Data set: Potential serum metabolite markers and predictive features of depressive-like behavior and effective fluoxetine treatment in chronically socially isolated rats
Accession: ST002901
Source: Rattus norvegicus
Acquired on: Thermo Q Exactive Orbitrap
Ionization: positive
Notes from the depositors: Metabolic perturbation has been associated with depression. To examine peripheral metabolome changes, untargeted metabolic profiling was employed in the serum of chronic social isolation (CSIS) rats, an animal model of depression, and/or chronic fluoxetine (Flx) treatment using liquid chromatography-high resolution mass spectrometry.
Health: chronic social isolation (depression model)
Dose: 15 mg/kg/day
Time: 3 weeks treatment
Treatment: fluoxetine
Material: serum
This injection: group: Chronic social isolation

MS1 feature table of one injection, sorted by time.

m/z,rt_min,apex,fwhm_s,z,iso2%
210.1120,7.69,7.0e4,46,-,-
126.0660,7.69,6.0e4,16,-,-
130.0609,7.69,6.0e4,43,-,-
214.1433,7.69,5.9e4,36,-,-
96.0442,7.69,4.9e4,30,-,-
261.9298,7.69,4.2e4,13,-,-
204.0863,7.74,1.3e6,13,-,-
222.0968,7.74,8.3e5,13,-,-
186.0758,7.74,7.2e5,13,-,-
138.0547,7.74,4.9e5,13,-,-
144.0653,7.74,4.5e5,13,-,-
311.1593,7.74,3.9e5,17,-,-
64.0159,7.74,2.5e5,43,-,-
168.0652,7.74,2.4e5,23,-,-
182.0479,7.74,2.0e5,10,-,-
94.0650,7.74,1.7e5,16,-,-
184.0966,7.74,9.3e4,13,-,-
112.0755,7.74,7.9e4,60,-,-
264.1063,7.74,4.7e4,13,-,-
130.1225,7.80,1.1e6,13,-,-
160.1328,7.80,9.3e5,17,-,-
130.0861,7.80,6.2e5,40,-,-
188.1277,7.80,5.0e5,13,-,-
73.0760,7.80,4.9e5,13,-,-
102.1276,7.80,4.5e5,63,-,-
399.3571,7.80,4.2e5,13,-,-
123.0852,7.80,3.3e5,66,-,-
158.1173,7.80,3.2e5,13,-,-
114.0660,7.80,2.9e5,57,-,-
264.1258,7.80,2.4e5,13,-,-
182.1285,7.80,1.8e5,10,-,-
69.0447,7.80,1.7e5,40,-,-
201.0867,7.80,1.1e5,13,-,-
274.1641,7.80,1.0e5,17,-,-
133.0316,7.80,6.7e4,20,-,-
216.1590,7.80,4.9e4,33,-,-
251.1846,7.80,4.8e4,16,-,-
467.3318,7.86,1.4e6,10,-,-
367.1492,7.86,7.5e5,13,-,-
371.3258,7.86,7.3e5,13,-,-
231.1699,7.86,4.6e5,10,-,-
361.2727,7.86,2.7e5,23,-,-
164.0817,7.86,6.2e4,20,-,-
142.0860,7.86,4.9e4,60,-,-
111.0915,7.86,4.7e4,50,-,-
341.3040,7.91,1.5e6,17,1,-
144.9819,7.91,1.5e6,23,-,-
263.0952,7.91,8.0e5,13,-,-
186.0581,7.91,7.6e5,13,-,-
304.2110,7.91,6.3e5,13,-,-
143.1177,7.91,3.8e5,13,-,-
339.2883,7.91,2.4e5,23,-,-
436.0356,7.91,1.3e5,13,-,-
538.3849,7.91,1.2e5,17,-,-
129.1384,7.91,1.1e5,30,-,-
157.1333,7.91,1.1e5,17,-,-
106.0524,7.91,6.4e4,77,-,-
83.0437,7.91,5.1e4,17,-,-
84.0572,7.97,1.5e6,143,-,-
343.2946,7.97,1.4e6,13,1,-
313.2727,7.97,8.5e5,23,1,-
528.3080,7.97,7.7e5,13,-,-
638.3287,7.97,6.8e5,13,1,-
621.3014,7.97,5.5e5,13,-,-
530.3234,7.97,5.0e5,17,-,-
508.3386,7.97,4.9e5,13,-,-
603.2915,7.97,4.7e5,17,-,-
240.2310,7.97,3.4e5,13,-,-
337.2728,7.97,3.3e5,20,1,-
506.3235,7.97,3.2e5,13,1,-
126.0547,7.97,3.2e5,13,-,-
496.3385,7.97,2.7e5,20,-,-
100.1116,7.97,2.6e5,20,-,-
510.3549,7.97,2.2e5,20,-,-
566.4355,7.97,2.1e5,13,-,-
211.1441,7.97,1.9e5,13,-,-
159.1124,7.97,1.8e5,13,-,-
196.0966,7.97,1.5e5,17,-,-
141.1020,7.97,1.2e5,37,-,-
566.4596,7.97,1.2e5,13,-,-
162.1121,7.97,1.1e5,20,-,-
240.1209,7.97,8.9e4,17,-,-
223.9877,7.97,8.7e4,34,-,-
76.0392,7.97,7.3e4,27,-,-
103.0693,7.97,5.8e4,27,-,-
178.1222,7.97,5.6e4,23,-,-
137.9871,7.97,5.5e4,23,-,-
583.3229,8.02,1.4e6,13,1,-
468.3076,8.02,1.3e6,13,1,-
618.3600,8.02,6.6e5,13,1,-
211.1184,8.02,4.7e5,10,-,-
162.0547,8.02,2.5e5,17,-,-
267.1696,8.02,2.0e5,20,-,-
138.0548,8.02,2.0e5,16,-,-
66.0339,8.02,1.2e5,146,-,-
83.0711,8.02,9.6e4,30,-,-
83.0736,8.02,7.5e4,27,-,-
82.0526,8.02,6.2e4,43,-,-
105.0446,8.02,5.7e4,66,-,-
146.0809,8.02,5.0e4,46,-,-
